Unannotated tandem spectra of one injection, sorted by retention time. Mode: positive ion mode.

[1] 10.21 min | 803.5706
<pre>
> 413.2665,"100.0"
> 734.4696,"20.4"
> 301.1408,"12.9"
> 736.4850,"10.6"
> 414.2695,"9.7"
> 178.0627,"8.1"
> 291.7839,"7.7"
> 799.5650,"7.4"
> 183.0539,"7.3"
> 311.3790,"7.3"
</pre>

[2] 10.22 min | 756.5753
<pre>
> 184.0745,"100.0"
> 711.3721,"34.4"
> 185.9880,"28.2"
> 754.5515,"26.4"
> 366.1350,"26.1"
> 478.2291,"25.8"
> 551.5115,"24.3"
> 299.1934,"24.0"
> 442.2432,"21.1"
> 413.2058,"19.6"
</pre>

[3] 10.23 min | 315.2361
<pre>
> 312.3383,"100.0"
> 289.9246,"91.9"
> 242.0683,"79.0"
> 234.7357,"74.2"
> 214.1154,"67.7"
> 268.2638,"67.7"
> 120.9925,"66.1"
> 135.0457,"66.1"
> 274.9792,"66.1"
> 313.2116,"62.9"
</pre>

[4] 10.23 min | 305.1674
<pre>
> 303.1387,"100.0"
> 303.1073,"89.1"
> 136.9855,"60.8"
> 163.0326,"59.8"
> 272.8618,"55.4"
> 256.2687,"54.3"
> 248.1141,"48.9"
> 73.8792,"47.8"
> 299.0472,"46.7"
> 286.8230,"43.5"
</pre>

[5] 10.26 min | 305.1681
<pre>
> 303.1424,"100.0"
> 303.1029,"63.4"
> 173.8085,"52.2"
> 183.0968,"43.3"
> 193.2460,"40.3"
> 275.0349,"38.8"
> 262.1043,"36.6"
> 204.1576,"35.8"
> 215.0594,"35.8"
> 258.9796,"32.8"
</pre>

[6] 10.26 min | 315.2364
<pre>
> 175.0625,"100.0"
> 313.2075,"41.0"
> 313.1626,"40.5"
> 313.2774,"33.5"
> 168.9639,"31.8"
> 162.0558,"27.8"
> 112.9946,"27.2"
> 226.0085,"26.0"
> 107.0101,"25.4"
> 90.0890,"24.3"
</pre>

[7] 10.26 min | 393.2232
<pre>
> 149.0231,"100.0"
> 290.9482,"53.2"
> 74.0143,"48.6"
> 74.9363,"47.7"
> 209.0938,"44.0"
> 389.8947,"42.2"
> 301.3688,"41.3"
> 190.9049,"39.4"
> 195.9326,"39.4"
> 129.9863,"38.5"
</pre>

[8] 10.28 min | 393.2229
<pre>
> 391.2356,"100.0"
> 149.0241,"54.5"
> 157.1246,"51.1"
> 329.2418,"51.1"
> 315.2209,"50.0"
> 316.3346,"48.9"
> 150.0679,"47.8"
> 255.2312,"46.7"
> 265.9678,"46.7"
> 116.1290,"45.6"
</pre>

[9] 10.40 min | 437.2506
<pre>
> 434.2138,"100.0"
> 435.2536,"93.2"
> 415.0380,"54.5"
> 301.0045,"53.4"
> 233.0073,"52.3"
> 114.8867,"50.0"
> 435.2268,"48.8"
> 197.9766,"47.7"
> 281.1965,"46.6"
> 435.1244,"46.6"
</pre>

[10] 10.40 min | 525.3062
<pre>
> 298.3146,"100.0"
> 522.5974,"48.8"
> 522.6606,"47.3"
> 523.5956,"47.3"
> 523.2769,"43.4"
> 284.2723,"40.3"
> 507.3233,"40.3"
> 295.1615,"39.5"
> 226.2480,"38.0"
> 447.3148,"38.0"
</pre>

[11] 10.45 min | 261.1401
<pre>
> 259.1090,"100.0"
> 175.0631,"64.6"
> 127.0633,"57.5"
> 258.2888,"47.8"
> 219.9600,"44.3"
> 139.1621,"43.4"
> 177.0765,"43.4"
> 189.0815,"42.5"
> 111.0782,"41.6"
> 207.1796,"41.6"
</pre>

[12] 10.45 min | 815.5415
<pre>
> 226.9502,"100.0"
> 270.9800,"92.3"
> 751.4836,"80.5"
> 327.0617,"77.9"
> 273.7006,"76.6"
> 611.9381,"76.6"
> 807.7213,"76.6"
> 676.4545,"75.3"
> 337.1411,"70.1"
> 331.7343,"67.5"
</pre>

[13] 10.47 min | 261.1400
<pre>
> 175.0638,"100.0"
> 259.1131,"91.0"
> 259.0812,"78.2"
> 259.2842,"46.6"
> 187.9206,"44.4"
> 83.9377,"39.1"
> 137.1416,"39.1"
> 96.8806,"36.9"
> 259.1593,"36.1"
> 117.0917,"34.6"
</pre>

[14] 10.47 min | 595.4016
<pre>
> 525.2941,"100.0"
> 526.2971,"71.3"
> 177.1268,"58.5"
> 226.9451,"56.4"
> 413.3054,"56.4"
> 265.9616,"55.3"
> 135.1127,"53.2"
> 217.1041,"53.2"
> 130.0410,"52.1"
> 276.1616,"51.1"
</pre>

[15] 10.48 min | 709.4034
<pre>
> 549.4919,"100.0"
> 164.0083,"93.4"
> 706.4783,"55.9"
> 571.4642,"48.0"
> 707.4645,"38.8"
> 550.4891,"37.5"
> 120.9640,"35.5"
> 503.9459,"33.5"
> 641.3057,"32.9"
> 669.4525,"32.2"
</pre>

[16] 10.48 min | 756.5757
<pre>
> 184.0734,"100.0"
> 711.3782,"82.5"
> 712.3847,"66.8"
> 478.2255,"43.1"
> 226.9507,"42.3"
> 754.5356,"41.6"
> 167.9805,"35.4"
> 413.1987,"35.0"
> 195.0038,"31.4"
> 176.9918,"29.6"
</pre>

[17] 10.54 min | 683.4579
<pre>
> 547.4725,"100.0"
> 182.0247,"53.1"
> 681.5040,"50.0"
> 681.4194,"42.4"
> 281.1770,"41.7"
> 247.0218,"40.9"
> 680.9699,"40.2"
> 93.0708,"39.4"
> 495.2614,"37.9"
> 613.3388,"37.1"
</pre>

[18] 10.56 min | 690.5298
<pre>
> 549.4879,"100.0"
> 550.4900,"33.4"
> 547.4708,"18.9"
> 551.5009,"15.0"
> 548.4716,"9.6"
> 158.9616,"7.4"
> 271.0846,"6.0"
> 687.4001,"5.5"
> 688.4976,"5.1"
> 280.2621,"4.9"
</pre>

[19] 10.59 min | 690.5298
<pre>
> 549.4872,"100.0"
> 547.4747,"27.5"
> 550.4916,"25.7"
> 548.4777,"11.9"
> 653.3259,"10.6"
> 688.4839,"10.4"
> 420.8846,"9.1"
> 551.5013,"8.2"
> 226.9517,"6.6"
> 430.9101,"6.3"
</pre>

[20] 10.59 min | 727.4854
<pre>
> 685.4274,"100.0"
> 591.5305,"76.5"
> 564.4962,"69.7"
> 686.4441,"62.2"
> 226.9491,"60.5"
> 352.2145,"58.8"
> 176.9944,"58.0"
> 563.5029,"49.6"
> 451.8972,"47.1"
> 585.4999,"45.4"
</pre>

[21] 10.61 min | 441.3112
<pre>
> 438.2341,"100.0"
> 439.2407,"56.5"
> 438.3316,"46.7"
> 260.7888,"45.1"
> 391.2004,"44.3"
> 185.0757,"41.8"
> 261.1391,"41.0"
> 299.1641,"41.0"
> 406.2128,"41.0"
> 217.1010,"40.2"
</pre>

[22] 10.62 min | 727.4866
<pre>
> 591.5342,"100.0"
> 226.9503,"35.4"
> 725.4731,"28.2"
> 634.0905,"27.3"
> 539.5428,"26.3"
> 282.3053,"25.8"
> 311.2807,"25.8"
> 604.5528,"25.4"
> 725.3347,"23.9"
> 725.8260,"23.9"
</pre>

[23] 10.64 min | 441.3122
<pre>
> 406.2237,"100.0"
> 439.2335,"80.5"
> 210.0705,"70.7"
> 274.0627,"65.8"
> 232.1275,"61.0"
> 319.1473,"58.5"
> 416.3283,"58.5"
> 377.1081,"57.3"
> 125.0617,"56.1"
> 246.8214,"54.9"
</pre>

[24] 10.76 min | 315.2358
<pre>
> 313.2054,"100.0"
> 303.0313,"48.5"
> 143.0191,"46.5"
> 222.8200,"46.5"
> 245.1087,"44.6"
> 193.1553,"40.6"
> 231.8006,"39.6"
> 253.8542,"39.6"
> 303.7799,"38.6"
> 191.1915,"37.6"
</pre>

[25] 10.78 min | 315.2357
<pre>
> 313.2111,"100.0"
> 228.0357,"83.6"
> 188.0736,"75.4"
> 186.0561,"73.8"
> 217.1044,"73.8"
> 225.9075,"67.2"
> 313.1704,"65.6"
> 154.8711,"63.9"
> 186.1224,"63.9"
> 146.0593,"60.6"
</pre>

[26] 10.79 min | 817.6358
<pre>
> 815.5134,"100.0"
> 816.0626,"42.4"
> 270.9773,"24.4"
> 226.9468,"17.6"
> 474.9416,"16.3"
> 363.9310,"13.5"
> 149.1387,"12.9"
> 547.9087,"11.6"
> 542.9368,"11.4"
> 289.0415,"10.0"
</pre>

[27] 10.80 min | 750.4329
<pre>
> 709.3799,"100.0"
> 710.3848,"53.2"
> 711.3816,"48.1"
> 712.3813,"19.9"
> 695.3477,"5.0"
> 713.3864,"4.4"
> 693.3520,"4.2"
> 694.3537,"4.2"
> 748.4929,"2.9"
> 657.3312,"2.6"
</pre>

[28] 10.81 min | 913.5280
<pre>
> 812.4479,"100.0"
> 226.9520,"86.2"
> 814.4504,"64.1"
> 494.5737,"61.6"
> 911.4792,"58.0"
> 203.1102,"55.4"
> 813.4497,"53.9"
> 592.3156,"51.8"
> 746.4887,"51.8"
> 362.9243,"47.7"
</pre>

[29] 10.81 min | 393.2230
<pre>
> 391.2058,"100.0"
> 199.0897,"67.1"
> 390.1742,"64.3"
> 236.7427,"62.9"
> 326.3388,"61.4"
> 366.8436,"61.4"
> 306.8910,"57.2"
> 350.2830,"54.3"
> 391.1573,"51.4"
> 311.9271,"50.0"
</pre>

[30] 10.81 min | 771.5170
<pre>
> 195.0016,"100.0"
> 226.9500,"66.6"
> 158.9618,"51.0"
> 441.2973,"35.4"
> 498.9012,"32.6"
> 362.9225,"32.3"
> 769.4858,"30.2"
> 566.8929,"21.1"
> 430.9117,"19.5"
> 589.3334,"17.8"
</pre>

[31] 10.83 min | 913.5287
<pre>
> 812.4490,"100.0"
> 226.9540,"74.3"
> 259.1690,"67.1"
> 814.4491,"62.4"
> 813.4572,"60.5"
> 778.4683,"57.6"
> 488.2343,"50.5"
> 546.3070,"41.0"
> 490.2589,"39.5"
> 592.3224,"39.0"
</pre>

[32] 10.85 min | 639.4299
<pre>
> 228.9586,"100.0"
> 214.1591,"81.1"
> 637.2059,"79.7"
> 127.0386,"75.6"
> 509.2750,"74.3"
> 569.3073,"74.3"
> 158.9664,"71.6"
> 637.3788,"70.3"
> 290.1143,"68.9"
> 635.9008,"64.8"
</pre>

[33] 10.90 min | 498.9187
<pre>
> 226.9493,"100.0"
> 158.9653,"15.6"
> 184.8862,"14.8"
> 362.9302,"10.6"
> 495.5599,"10.6"
> 497.2139,"8.8"
> 457.3286,"8.6"
> 495.8404,"8.5"
> 271.1126,"8.1"
> 433.2172,"8.0"
</pre>

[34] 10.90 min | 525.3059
<pre>
> 522.5953,"100.0"
> 523.5888,"51.7"
> 283.2598,"47.2"
> 385.8862,"41.0"
> 229.0697,"36.5"
> 522.4500,"32.0"
> 142.8213,"28.6"
> 242.2755,"28.6"
> 458.3010,"28.6"
> 108.0789,"28.1"
</pre>

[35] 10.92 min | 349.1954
<pre>
> 218.1722,"100.0"
> 347.1278,"95.4"
> 331.2561,"74.0"
> 214.9635,"73.1"
> 347.1685,"65.7"
> 330.7855,"64.8"
> 130.0047,"55.6"
> 276.1384,"46.3"
> 303.8246,"44.4"
> 129.9865,"43.5"
</pre>

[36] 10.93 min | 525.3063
<pre>
> 522.5916,"100.0"
> 522.5558,"63.1"
> 270.2735,"44.4"
> 523.5952,"33.3"
> 455.3079,"31.6"
> 406.7305,"30.4"
> 182.0728,"28.7"
> 523.1808,"28.7"
> 155.0690,"28.1"
> 283.2622,"27.5"
</pre>

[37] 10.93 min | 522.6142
<pre>
> 283.2648,"100.0"
> 520.5068,"52.6"
> 133.0600,"50.4"
> 456.3123,"48.9"
> 453.2089,"45.1"
> 407.8709,"42.1"
> 519.8302,"39.8"
> 262.1756,"37.6"
> 490.3229,"36.8"
> 455.3051,"36.1"
</pre>

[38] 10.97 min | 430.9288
<pre>
> 226.9501,"100.0"
> 158.9626,"31.3"
> 415.2466,"14.2"
> 429.1692,"12.9"
> 149.0285,"12.5"
> 397.2525,"11.6"
> 358.6548,"11.2"
> 296.9453,"10.5"
> 429.2657,"9.8"
> 158.0564,"8.8"
</pre>

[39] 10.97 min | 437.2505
<pre>
> 211.1359,"100.0"
> 370.7561,"90.2"
> 410.9304,"90.2"
> 435.3571,"90.2"
> 135.0063,"82.3"
> 371.1525,"82.3"
> 253.1315,"80.4"
> 388.2077,"78.4"
> 291.1556,"74.5"
> 301.0772,"74.5"
</pre>

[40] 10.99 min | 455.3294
<pre>
> 453.2130,"100.0"
> 147.1193,"66.7"
> 424.2698,"56.7"
> 453.2787,"56.7"
> 452.2647,"55.6"
> 434.2287,"54.5"
> 453.2420,"53.3"
> 387.1070,"52.3"
> 253.0746,"51.1"
> 452.2943,"51.1"
</pre>

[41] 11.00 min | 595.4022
<pre>
> 173.0738,"100.0"
> 525.2883,"72.7"
> 310.3092,"59.1"
> 311.3080,"53.8"
> 457.2883,"43.9"
> 593.5914,"40.2"
> 445.2304,"36.4"
> 527.3082,"36.4"
> 529.2589,"36.4"
> 471.4105,"35.6"
</pre>

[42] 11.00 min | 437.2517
<pre>
> 435.3194,"100.0"
> 435.2177,"89.8"
> 434.7679,"78.2"
> 244.8810,"76.8"
> 285.1608,"76.8"
> 149.0205,"73.9"
> 342.1902,"73.9"
> 411.0594,"73.9"
> 130.0046,"68.1"
> 184.8945,"66.7"
</pre>

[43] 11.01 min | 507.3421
<pre>
> 437.2318,"100.0"
> 441.2989,"85.6"
> 442.2993,"75.7"
> 504.2809,"69.4"
> 443.2430,"61.3"
> 417.2422,"55.0"
> 198.0943,"52.3"
> 460.2757,"51.4"
> 421.2630,"47.7"
> 505.1927,"46.8"
</pre>

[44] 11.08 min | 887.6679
<pre>
> 455.3139,"100.0"
> 456.3158,"34.4"
> 457.3249,"19.7"
> 887.6743,"12.2"
> 816.5267,"11.9"
> 457.2732,"10.6"
> 362.9243,"9.5"
> 404.0306,"9.0"
> 333.9521,"8.6"
> 227.9512,"8.5"
</pre>

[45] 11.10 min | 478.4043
<pre>
> 441.2987,"100.0"
> 149.0279,"38.7"
> 475.7957,"34.1"
> 147.1140,"30.6"
> 433.3298,"30.6"
> 475.3493,"28.9"
> 156.9850,"28.3"
> 456.7478,"28.3"
> 307.1882,"27.2"
> 308.2027,"26.6"
</pre>

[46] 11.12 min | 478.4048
<pre>
> 441.3015,"100.0"
> 221.1358,"71.1"
> 476.4172,"60.5"
> 459.2767,"58.8"
> 293.1653,"57.9"
> 475.8094,"57.9"
> 222.9178,"51.8"
> 149.0263,"49.1"
> 287.1532,"47.4"
> 331.8464,"47.4"
</pre>

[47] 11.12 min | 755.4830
<pre>
> 711.3785,"100.0"
> 712.3828,"53.6"
> 710.3807,"34.2"
> 713.3856,"17.8"
> 695.3521,"10.5"
> 714.3906,"6.7"
> 696.3471,"6.1"
> 184.0733,"5.5"
> 226.9512,"4.9"
> 631.4180,"3.4"
</pre>

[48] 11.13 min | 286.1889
<pre>
> 284.3306,"100.0"
> 175.0617,"86.9"
> 146.0638,"52.4"
> 158.0738,"49.5"
> 169.8886,"49.5"
> 82.0742,"47.6"
> 158.1316,"43.9"
> 186.0539,"43.9"
> 150.9345,"43.0"
> 200.0721,"42.0"
</pre>

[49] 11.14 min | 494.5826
<pre>
> 455.3125,"100.0"
> 226.9525,"51.7"
> 456.3151,"42.3"
> 242.2894,"28.8"
> 492.7975,"28.5"
> 492.3079,"20.4"
> 225.9878,"18.3"
> 491.2546,"17.7"
> 491.5836,"16.8"
> 395.7272,"15.9"
</pre>

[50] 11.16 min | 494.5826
<pre>
> 455.3133,"100.0"
> 226.9512,"57.2"
> 456.3175,"42.8"
> 362.9188,"19.3"
> 456.4125,"16.9"
> 463.2944,"15.2"
> 489.9619,"14.2"
> 411.1638,"13.9"
> 242.2822,"13.4"
> 250.0484,"12.5"
</pre>

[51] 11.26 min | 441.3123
<pre>
> 438.2355,"100.0"
> 439.2440,"83.2"
> 439.3389,"65.3"
> 226.9503,"45.1"
> 304.9715,"39.9"
> 439.7896,"34.7"
> 313.1504,"29.5"
> 265.1439,"28.9"
> 361.8374,"27.8"
> 391.3965,"27.2"
</pre>

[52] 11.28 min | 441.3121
<pre>
> 438.2386,"100.0"
> 439.1550,"31.8"
> 373.2653,"26.4"
> 377.0032,"24.7"
> 243.2147,"23.0"
> 197.9709,"22.6"
> 316.7876,"20.5"
> 439.3384,"20.1"
> 220.1485,"19.2"
> 439.2832,"19.2"
</pre>

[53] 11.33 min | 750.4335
<pre>
> 709.3828,"100.0"
> 711.3809,"52.3"
> 710.3851,"47.9"
> 712.3845,"17.9"
> 693.3529,"3.7"
> 713.3834,"3.4"
> 695.3474,"2.0"
> 694.3483,"1.6"
</pre>

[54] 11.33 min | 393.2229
<pre>
> 391.1925,"100.0"
> 374.1357,"86.9"
> 209.0484,"84.1"
> 303.2254,"71.0"
> 141.0581,"69.6"
> 144.9574,"66.7"
> 158.9609,"66.7"
> 135.0020,"65.2"
> 327.2277,"65.2"
> 390.1788,"62.3"
</pre>

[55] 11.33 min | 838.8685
<pre>
> 226.9518,"100.0"
> 566.8917,"43.1"
> 158.9622,"25.5"
> 266.0363,"22.3"
> 702.8742,"21.7"
> 430.9175,"17.8"
> 835.5370,"14.8"
> 771.4843,"14.4"
> 498.9053,"13.2"
> 835.6193,"13.0"
</pre>

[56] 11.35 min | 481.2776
<pre>
> 441.2993,"100.0"
> 479.2202,"65.3"
> 479.2541,"51.6"
> 419.2417,"49.2"
> 215.0860,"46.8"
> 439.2682,"43.5"
> 379.1548,"42.7"
> 395.1378,"37.9"
> 238.9058,"35.5"
> 478.2214,"35.5"
</pre>

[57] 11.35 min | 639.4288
<pre>
> 362.9177,"100.0"
> 284.2779,"81.5"
> 569.3207,"79.0"
> 379.0037,"77.8"
> 368.9578,"69.2"
> 246.0999,"66.7"
> 567.7656,"65.5"
> 614.3422,"64.2"
> 265.9648,"63.0"
> 591.3251,"61.7"
</pre>

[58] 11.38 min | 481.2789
<pre>
> 441.2982,"100.0"
> 442.2993,"45.4"
> 479.3893,"44.7"
> 284.1732,"34.9"
> 312.2216,"34.9"
> 269.9930,"33.6"
> 333.9948,"33.6"
> 197.9763,"30.3"
> 310.8976,"30.3"
> 463.5372,"30.3"
</pre>

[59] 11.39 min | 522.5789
<pre>
> 455.3134,"100.0"
> 122.0955,"80.6"
> 456.3187,"66.3"
> 506.5276,"61.2"
> 433.3161,"59.2"
> 439.4882,"57.1"
> 486.2901,"55.1"
> 263.7623,"54.1"
> 518.3204,"54.1"
> 519.4558,"52.0"
</pre>

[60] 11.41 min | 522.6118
<pre>
> 455.3193,"100.0"
> 449.2019,"76.6"
> 204.9829,"61.0"
> 307.1801,"61.0"
> 477.1251,"61.0"
> 385.1831,"59.7"
> 490.7852,"59.7"
> 357.1452,"58.4"
> 362.9325,"58.4"
> 129.9864,"57.1"
</pre>

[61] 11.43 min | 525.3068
<pre>
> 455.3113,"100.0"
> 523.6002,"96.1"
> 522.5958,"92.8"
> 270.3224,"53.6"
> 218.1257,"32.6"
> 456.8507,"28.7"
> 456.3175,"28.2"
> 212.0391,"26.5"
> 391.8979,"26.5"
> 189.0844,"26.0"
</pre>

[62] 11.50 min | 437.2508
<pre>
> 398.7253,"100.0"
> 407.8710,"98.5"
> 133.0899,"84.6"
> 435.2472,"81.5"
> 223.0425,"75.4"
> 155.9673,"72.3"
> 177.1110,"67.7"
> 243.1128,"67.7"
> 316.2148,"67.7"
> 261.2809,"66.1"
</pre>

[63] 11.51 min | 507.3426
<pre>
> 469.3277,"100.0"
> 371.1561,"74.6"
> 437.2324,"64.2"
> 504.3571,"60.4"
> 505.3970,"57.6"
> 242.1149,"51.9"
> 505.3420,"51.9"
> 505.8014,"47.2"
> 333.2108,"46.2"
> 274.1913,"44.3"
</pre>

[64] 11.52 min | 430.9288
<pre>
> 226.9515,"100.0"
> 158.9632,"28.3"
> 429.3189,"18.1"
> 429.1648,"17.9"
> 294.9416,"11.3"
> 227.9554,"10.8"
> 158.0139,"9.6"
> 149.8611,"9.5"
> 144.8258,"8.4"
> 123.0938,"8.0"
</pre>

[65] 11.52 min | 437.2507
<pre>
> 435.2495,"100.0"
> 435.2035,"75.6"
> 435.2785,"74.3"
> 178.9879,"73.1"
> 169.1867,"70.5"
> 410.1888,"68.0"
> 348.9959,"65.4"
> 305.2726,"57.7"
> 315.1543,"57.7"
> 435.3433,"57.7"
</pre>

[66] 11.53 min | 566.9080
<pre>
> 226.9540,"100.0"
> 362.9263,"76.8"
> 158.9633,"53.8"
> 294.9337,"53.5"
> 430.9116,"51.0"
> 565.1946,"35.4"
> 565.3708,"35.4"
> 525.4168,"30.2"
> 201.0372,"26.4"
> 565.3334,"21.5"
</pre>

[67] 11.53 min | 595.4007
<pre>
> 526.2914,"100.0"
> 593.5057,"96.2"
> 525.2852,"93.4"
> 593.4742,"60.7"
> 252.8754,"58.9"
> 547.2767,"55.1"
> 228.7601,"49.5"
> 281.0201,"48.6"
> 492.5814,"47.6"
> 214.1126,"45.8"
</pre>

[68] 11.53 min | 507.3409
<pre>
> 437.2431,"100.0"
> 505.3374,"82.9"
> 438.2416,"67.1"
> 443.2952,"60.7"
> 504.3192,"52.9"
> 441.2978,"52.2"
> 469.3313,"48.5"
> 375.1905,"45.0"
> 199.1010,"37.9"
> 254.1393,"37.1"
</pre>

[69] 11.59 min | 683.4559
<pre>
> 475.9530,"100.0"
> 613.3416,"95.7"
> 226.9483,"81.3"
> 681.3945,"73.6"
> 681.5511,"73.6"
> 680.4575,"68.2"
> 125.8551,"63.7"
> 653.3892,"63.7"
> 680.3568,"60.4"
> 680.5383,"60.4"
</pre>

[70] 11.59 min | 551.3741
<pre>
> 481.2557,"100.0"
> 267.1863,"70.2"
> 482.2745,"46.1"
> 243.1189,"44.0"
> 519.3369,"43.3"
> 314.2056,"39.0"
> 549.2003,"39.0"
> 485.3680,"37.6"
> 503.2361,"37.6"
> 549.3907,"37.6"
</pre>

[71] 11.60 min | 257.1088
<pre>
> 175.0639,"100.0"
> 203.0791,"91.9"
> 247.9011,"89.2"
> 177.1110,"71.6"
> 160.0865,"70.3"
> 155.9722,"66.2"
> 104.0488,"63.5"
> 112.0764,"62.2"
> 133.9888,"62.2"
> 198.2176,"62.2"
</pre>

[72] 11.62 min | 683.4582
<pre>
> 681.4254,"100.0"
> 226.9514,"97.8"
> 547.4719,"88.9"
> 122.0936,"82.2"
> 613.3458,"75.6"
> 615.4945,"72.2"
> 681.5659,"72.2"
> 131.0822,"64.4"
> 680.9794,"64.4"
> 653.3991,"62.2"
</pre>

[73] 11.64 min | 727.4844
<pre>
> 685.4362,"100.0"
> 686.4364,"78.6"
> 226.9501,"43.3"
> 688.4451,"42.5"
> 158.9672,"27.0"
> 724.4742,"26.6"
> 675.7250,"25.0"
> 184.0767,"23.4"
> 687.4512,"21.4"
> 724.8029,"21.4"
</pre>

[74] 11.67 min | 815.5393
<pre>
> 575.5000,"100.0"
> 270.9784,"59.0"
> 362.9213,"51.7"
> 197.0855,"51.0"
> 811.5404,"51.0"
> 158.9631,"40.9"
> 265.9679,"40.3"
> 813.4870,"36.9"
> 629.0953,"35.6"
> 149.1311,"34.9"
</pre>

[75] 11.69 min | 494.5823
<pre>
> 226.9516,"100.0"
> 491.2970,"29.2"
> 362.9292,"25.9"
> 492.3057,"17.7"
> 455.3017,"14.9"
> 283.2724,"12.8"
> 491.3741,"12.3"
> 270.3124,"11.9"
> 158.9679,"11.0"
> 227.9572,"10.7"
</pre>

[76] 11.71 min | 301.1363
<pre>
> 299.1846,"100.0"
> 214.9638,"90.4"
> 118.8878,"80.8"
> 184.8905,"75.3"
> 163.0481,"69.9"
> 242.9641,"65.7"
> 283.1790,"65.7"
> 162.0917,"64.4"
> 232.9826,"64.4"
> 189.9418,"61.6"
</pre>

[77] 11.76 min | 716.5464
<pre>
> 575.5039,"100.0"
> 576.5052,"60.9"
> 311.2697,"18.5"
> 577.5140,"16.9"
> 237.2198,"13.7"
> 308.2997,"13.0"
> 551.5009,"12.1"
> 226.9523,"10.8"
> 579.5242,"10.5"
> 712.4890,"10.1"
</pre>

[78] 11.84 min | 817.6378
<pre>
> 815.5115,"100.0"
> 270.9763,"14.7"
> 711.3998,"12.9"
> 575.5013,"10.6"
> 814.5690,"8.8"
> 265.2540,"7.9"
> 441.2556,"7.9"
> 525.3530,"7.6"
> 716.0135,"7.6"
> 815.0496,"7.4"
</pre>

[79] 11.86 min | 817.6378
<pre>
> 815.5168,"100.0"
> 270.9723,"18.2"
> 243.9419,"16.1"
> 529.1131,"15.1"
> 430.9147,"14.3"
> 575.5002,"12.8"
> 580.4568,"11.4"
> 135.0042,"10.9"
> 726.6636,"10.7"
> 578.5119,"10.5"
</pre>

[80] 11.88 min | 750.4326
<pre>
> 709.3805,"100.0"
> 711.3814,"46.0"
> 710.3851,"34.2"
> 712.3826,"17.6"
> 713.3869,"4.2"
> 693.3509,"2.8"
> 694.3502,"1.7"
> 695.3457,"1.4"
> 549.4793,"1.2"
> 696.3487,"1.2"
</pre>

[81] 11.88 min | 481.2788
<pre>
> 441.2994,"100.0"
> 438.4708,"68.1"
> 479.3258,"65.9"
> 479.2654,"64.8"
> 478.2347,"62.6"
> 413.2733,"60.4"
> 479.7675,"60.4"
> 199.9695,"53.8"
> 209.0424,"52.7"
> 440.4076,"52.7"
</pre>

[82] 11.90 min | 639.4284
<pre>
> 569.3236,"100.0"
> 553.2881,"48.8"
> 583.8691,"37.0"
> 468.3098,"36.4"
> 467.2899,"33.9"
> 239.1089,"33.3"
> 458.2889,"32.1"
> 519.4457,"32.1"
> 637.1508,"30.9"
> 159.9682,"30.2"
</pre>

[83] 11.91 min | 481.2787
<pre>
> 441.2922,"100.0"
> 442.2932,"48.0"
> 149.0316,"32.2"
> 307.1038,"31.6"
> 478.2302,"29.8"
> 478.2853,"29.8"
> 442.3260,"28.7"
> 437.3976,"28.1"
> 133.0830,"27.5"
> 214.1184,"27.5"
</pre>

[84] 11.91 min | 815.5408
<pre>
> 575.4995,"100.0"
> 135.0117,"71.7"
> 813.7377,"63.6"
> 226.9529,"59.6"
> 784.9549,"56.5"
> 200.9497,"55.5"
> 122.0387,"54.5"
> 219.0639,"53.5"
> 583.8883,"53.5"
> 423.7538,"52.5"
</pre>

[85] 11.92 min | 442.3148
<pre>
> 126.0650,"100.0"
> 440.1528,"98.3"
> 156.9902,"96.4"
> 372.2442,"96.4"
> 254.2090,"91.2"
> 331.1801,"89.5"
> 399.2473,"89.5"
> 395.2408,"87.7"
> 169.0831,"86.0"
> 199.0916,"84.2"
</pre>

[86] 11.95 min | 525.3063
<pre>
> 522.5922,"100.0"
> 523.5999,"68.2"
> 523.2658,"62.2"
> 523.4243,"61.7"
> 522.5513,"41.0"
> 320.8662,"38.7"
> 455.3141,"31.8"
> 480.5148,"31.3"
> 288.2017,"29.5"
> 443.1944,"28.1"
</pre>

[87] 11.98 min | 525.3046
<pre>
> 523.5932,"100.0"
> 522.5958,"91.3"
> 455.3127,"73.2"
> 480.5128,"64.6"
> 255.2692,"52.6"
> 523.2731,"52.6"
> 481.5081,"51.7"
> 521.8055,"50.8"
> 522.3433,"43.9"
> 341.2114,"40.5"
</pre>

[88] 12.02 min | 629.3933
<pre>
> 627.3618,"100.0"
> 122.1000,"64.3"
> 627.3489,"63.4"
> 247.8317,"46.4"
> 595.3417,"45.5"
> 433.1756,"43.1"
> 327.2266,"40.7"
> 474.3257,"40.7"
> 352.9050,"38.2"
> 543.8023,"37.4"
</pre>

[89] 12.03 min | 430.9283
<pre>
> 226.9512,"100.0"
> 429.3142,"50.3"
> 429.1682,"19.6"
> 429.2430,"17.6"
> 227.9549,"15.4"
> 345.3029,"15.2"
> 158.9633,"13.2"
> 356.0553,"10.2"
> 429.1105,"9.7"
> 254.7799,"9.2"
</pre>

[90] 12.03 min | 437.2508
<pre>
> 435.3025,"100.0"
> 434.2534,"85.9"
> 345.9984,"79.7"
> 158.9604,"78.1"
> 217.0246,"70.3"
> 366.8620,"70.3"
> 422.1694,"70.3"
> 435.2185,"67.2"
> 256.2970,"64.1"
> 320.9051,"62.5"
</pre>

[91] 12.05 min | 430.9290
<pre>
> 226.9505,"100.0"
> 429.3127,"39.0"
> 294.9425,"17.4"
> 415.2560,"13.7"
> 429.2755,"12.4"
> 313.0872,"9.1"
> 131.0819,"8.9"
> 376.1961,"8.9"
> 167.9696,"8.4"
> 311.2873,"8.3"
</pre>

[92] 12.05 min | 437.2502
<pre>
> 198.8788,"100.0"
> 129.9931,"93.6"
> 390.9363,"87.2"
> 206.8786,"85.5"
> 303.1932,"77.5"
> 381.1402,"77.5"
> 427.4182,"75.8"
> 158.9855,"74.2"
> 378.9488,"74.2"
> 320.8587,"71.0"
</pre>

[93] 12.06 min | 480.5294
<pre>
> 256.2591,"100.0"
> 441.2915,"82.1"
> 477.3173,"40.4"
> 441.2295,"35.2"
> 446.7928,"34.1"
> 478.5817,"32.9"
> 393.2134,"30.1"
> 408.3203,"30.1"
> 213.0712,"29.5"
> 253.2356,"28.3"
</pre>

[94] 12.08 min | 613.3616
<pre>
> 270.9841,"100.0"
> 611.4748,"77.8"
> 281.0500,"71.6"
> 189.0816,"69.1"
> 301.0428,"69.1"
> 228.9587,"66.7"
> 265.1673,"65.4"
> 129.9911,"64.2"
> 359.1261,"64.2"
> 609.9268,"64.2"
</pre>

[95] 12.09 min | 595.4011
<pre>
> 525.2849,"100.0"
> 320.8631,"76.1"
> 592.3468,"76.1"
> 482.2985,"71.9"
> 282.9546,"62.5"
> 563.3893,"62.5"
> 277.1788,"61.5"
> 507.5123,"60.4"
> 526.2915,"59.4"
> 271.1557,"57.3"
</pre>

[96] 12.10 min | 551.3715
<pre>
> 481.2568,"100.0"
> 270.2817,"63.7"
> 298.3108,"54.4"
> 288.2897,"48.7"
> 271.2813,"47.2"
> 311.2929,"45.1"
> 465.2462,"33.2"
> 485.8135,"31.1"
> 158.9694,"28.5"
> 549.4443,"26.4"
</pre>

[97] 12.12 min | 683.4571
<pre>
> 681.4189,"100.0"
> 271.9832,"79.6"
> 617.5053,"74.7"
> 226.9478,"64.1"
> 613.3380,"62.1"
> 681.4852,"57.3"
> 619.4064,"53.4"
> 525.2941,"50.5"
> 227.1196,"49.5"
> 339.2591,"49.5"
</pre>

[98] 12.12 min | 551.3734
<pre>
> 311.2916,"100.0"
> 283.2624,"63.7"
> 270.2745,"60.3"
> 482.2679,"51.9"
> 549.4835,"45.1"
> 481.2623,"43.1"
> 271.2764,"37.7"
> 548.3822,"36.3"
> 548.3145,"31.9"
> 89.0571,"28.4"
</pre>

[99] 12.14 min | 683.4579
<pre>
> 613.3386,"100.0"
> 681.5569,"80.9"
> 270.9827,"57.4"
> 643.2614,"56.5"
> 681.4157,"56.5"
> 215.1470,"53.0"
> 614.3325,"50.4"
> 617.5052,"50.4"
> 103.0424,"48.7"
> 526.3239,"46.9"
</pre>

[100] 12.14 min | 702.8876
<pre>
> 430.9141,"100.0"
> 226.9516,"57.0"
> 158.9634,"32.3"
> 566.8813,"18.8"
> 362.9279,"18.4"
> 430.9615,"14.9"
> 499.9157,"14.6"
> 699.6454,"12.5"
> 635.6442,"11.3"
> 437.2466,"10.9"
</pre>

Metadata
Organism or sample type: Pseudomonas
Mass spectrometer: maXis
Preparation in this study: Bacterial cultures extracted with ethyl acetate or methanol; LC-MS on a maXis qTOF.
Study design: Pseudomonas isolates from human cystic fibrosis lungs were cultured and extracted with ethyl acetate or methanol for metabolomics. Controls are solvent or medium blanks. The design compares extraction solvents across isolates.
Sample: extract: ethyl acetate
Data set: Pseudomonas Isolates HumanLung CF
Repository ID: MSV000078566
